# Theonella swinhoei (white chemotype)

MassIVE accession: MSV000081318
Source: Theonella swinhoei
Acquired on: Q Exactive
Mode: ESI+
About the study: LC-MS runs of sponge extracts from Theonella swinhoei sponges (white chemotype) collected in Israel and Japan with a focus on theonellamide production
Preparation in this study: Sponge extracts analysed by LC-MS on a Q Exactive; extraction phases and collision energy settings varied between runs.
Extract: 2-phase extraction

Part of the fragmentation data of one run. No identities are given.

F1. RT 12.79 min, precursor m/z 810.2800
20-100%	181.1013; 209.0964
5-20%	120.0812; 166.0780; 210.0999; 226.1230
0-5%	165.0702; 182.1051; 184.1127; 194.0730; 214.0049; 219.0919; 227.1257

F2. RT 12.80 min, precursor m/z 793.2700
20-100%	181.1012; 209.0963
5-20%	120.0810; 165.0695; 166.0778; 194.0729; 210.0995; 226.1226
0-5%	182.1050; 184.1127; 674.2789

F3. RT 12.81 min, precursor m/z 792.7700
20-100%	181.1014; 209.0964
5-20%	120.0810; 165.0700; 166.0780; 210.1001; 226.1227
0-5%	167.0838; 184.1122; 191.0849; 194.0729; 356.2027; 674.2769

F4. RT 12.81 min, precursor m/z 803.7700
20-100%	181.1013; 209.0962
5-20%	120.0811; 166.0775; 184.1130; 210.0995; 226.1230
0-5%	165.0707; 182.1051; 191.0859; 194.0734; 212.0078; 214.0051

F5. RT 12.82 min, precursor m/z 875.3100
20-100%	181.1014; 209.0964
5-20%	165.0700; 166.0779; 182.1048; 194.0728; 210.0997; 226.1228
0-5%	167.0820; 184.1123; 191.0863; 219.0918; 227.1263

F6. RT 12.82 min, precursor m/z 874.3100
20-100%	181.1014; 209.0964
5-20%	165.0701; 166.0778; 194.0727; 210.0996; 226.1228
0-5%	167.0827; 182.1052; 184.1124; 191.0857; 219.0922; 227.1267

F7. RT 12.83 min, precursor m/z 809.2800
20-100%	181.1012; 209.0963
5-20%	120.0812; 165.0704; 166.0777; 194.0730; 210.0995; 226.1225
0-5%	182.1047; 184.1126; 191.0859

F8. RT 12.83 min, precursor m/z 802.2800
20-100%	181.1012; 209.0963
5-20%	120.0810; 165.0701; 166.0776; 194.0726; 210.0996; 226.1224
0-5%	182.1047; 184.1122; 191.0854; 212.0063; 219.0917

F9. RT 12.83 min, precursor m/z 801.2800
20-100%	181.1014; 209.0963
5-20%	120.0812; 165.0697; 166.0779; 184.1122; 194.0726; 210.1000; 226.1228
0-5%	182.1048; 191.0853

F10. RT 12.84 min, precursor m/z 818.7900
20-100%	181.1015; 209.0963
5-20%	120.0812; 165.0699; 166.0783; 210.1001; 226.1227
0-5%	182.1045; 184.1124; 194.0727; 214.0046; 296.1270

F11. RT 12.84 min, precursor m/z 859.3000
20-100%	181.1013; 209.0963
5-20%	120.0810; 165.0703; 166.0778; 210.1002; 226.1226
0-5%	133.0866; 158.1870; 194.0734

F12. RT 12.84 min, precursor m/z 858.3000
20-100%	181.1010; 209.0963
5-20%	166.0775; 182.1051; 210.0993; 226.1227; 797.5345; 848.3956
0-5%	120.0808; 158.0882; 165.0695; 219.7829; 302.7469

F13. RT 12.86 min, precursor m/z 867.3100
20-100%	181.1012; 209.0962
5-20%	120.0811; 165.0699; 166.0779; 182.1047; 191.0854; 194.0723; 210.0996; 226.1228
0-5%	167.0819; 184.1123; 219.0921; 227.1261

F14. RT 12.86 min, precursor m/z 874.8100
20-100%	181.1013; 209.0963
5-20%	165.0701; 166.0778; 194.0725; 210.0995; 226.1225
0-5%	167.0822; 182.1053; 184.1122; 191.0851; 219.0920; 227.1263

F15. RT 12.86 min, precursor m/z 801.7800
20-100%	181.1013; 209.0962
5-20%	120.0812; 165.0700; 166.0773; 194.0727; 210.0995; 226.1234
0-5%	182.1052; 184.1123; 219.0922

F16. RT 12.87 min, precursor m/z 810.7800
20-100%	181.1015; 209.0963
5-20%	120.0812; 165.0703; 166.0780; 210.0997; 226.1226
0-5%	165.1022; 182.1047; 184.1123; 194.0733; 214.0053

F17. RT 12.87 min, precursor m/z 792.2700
20-100%	181.1012; 209.0964
5-20%	120.0808; 165.0701; 166.0774; 210.0995; 226.1223
0-5%	182.1060; 194.0733; 219.0922; 227.1996; 324.8397

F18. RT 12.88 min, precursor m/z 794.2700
20-100%	181.1012; 209.0964
5-20%	120.0813; 166.0780; 210.1003; 226.1230
0-5%	165.0701; 182.1050; 184.1114; 191.0862; 194.0728; 219.0927; 791.7636

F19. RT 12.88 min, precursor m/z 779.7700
20-100%	181.1022; 209.0964
5-20%	120.0809; 165.0689; 166.0776; 210.0998; 226.1229; 321.8436; 425.8032; 431.2615; 522.1262
0-5%	143.9176; 182.1051; 184.1109; 191.0531; 211.9250; 219.1506

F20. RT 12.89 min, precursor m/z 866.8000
20-100%	181.1013; 209.0964
5-20%	120.0812; 165.0702; 166.0779; 182.1049; 194.0731; 210.0998; 226.1229
0-5%	167.0820; 184.1122; 191.0856; 211.1032; 219.0914; 227.1265

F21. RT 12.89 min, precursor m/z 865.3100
20-100%	181.1014; 209.0964
5-20%	120.0813; 165.0703; 166.0779; 194.0732; 210.0995; 226.1228
0-5%	167.0822; 182.1053; 191.0858; 219.0914; 227.1262

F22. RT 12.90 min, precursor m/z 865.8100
20-100%	181.1013; 209.0964
5-20%	120.0813; 165.0700; 166.0780; 194.0729; 210.0996; 226.1228
0-5%	167.0835; 182.1050; 184.1124; 191.0852; 219.0916; 227.1262

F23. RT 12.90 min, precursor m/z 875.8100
20-100%	181.1014; 209.0964
5-20%	165.0703; 166.0780; 194.0728; 210.0998; 226.1228
0-5%	182.1048; 184.1125; 191.0856; 219.0921

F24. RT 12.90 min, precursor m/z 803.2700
20-100%	181.1014; 209.0964
5-20%	120.0812; 165.0700; 166.0778; 194.0726; 210.1002; 226.1232
0-5%	182.1044; 184.1126; 219.0921

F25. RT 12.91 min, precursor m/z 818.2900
20-100%	181.1013; 209.0964
5-20%	120.0812; 166.0782; 184.1128; 194.0730; 210.0993; 226.1230
0-5%	165.0701; 182.1047; 191.0857; 296.1288

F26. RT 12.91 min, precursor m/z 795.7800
20-100%	181.1015; 209.0963; 210.0994
5-20%	120.0812; 165.0700; 166.0777; 226.1234
0-5%	182.1055; 184.1123; 194.0734; 219.0922; 330.1284; 429.8963; 522.8676; 522.9459; 658.4131

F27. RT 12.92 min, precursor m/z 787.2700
20-100%	181.1012; 209.0963
5-20%	120.0811; 165.0704; 166.0778; 210.0994; 226.1231
0-5%	184.1130; 194.0732; 203.0562; 227.1251; 321.0995; 504.5327; 730.7512; 785.2966

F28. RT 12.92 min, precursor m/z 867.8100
20-100%	181.1014; 209.0964; 210.0998
5-20%	120.0811; 165.0701; 166.0782; 182.1051; 191.0859; 194.0732; 226.1228
0-5%	219.0917; 227.1260

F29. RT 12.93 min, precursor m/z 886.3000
20-100%	181.1015; 209.0964; 210.1000; 226.1233
5-20%	165.0697; 166.0778; 795.7729; 796.2677; 796.7744; 804.3156
0-5%	182.1041; 191.0856; 193.7738; 194.0729; 302.0945; 327.8862; 718.2278; 795.2742; 797.2796

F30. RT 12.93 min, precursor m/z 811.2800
20-100%	181.1013; 209.0964
5-20%	120.0811; 165.0701; 166.0780; 182.1050; 194.0727; 210.0995; 226.1232
0-5%	184.1134; 214.0054; 219.0926
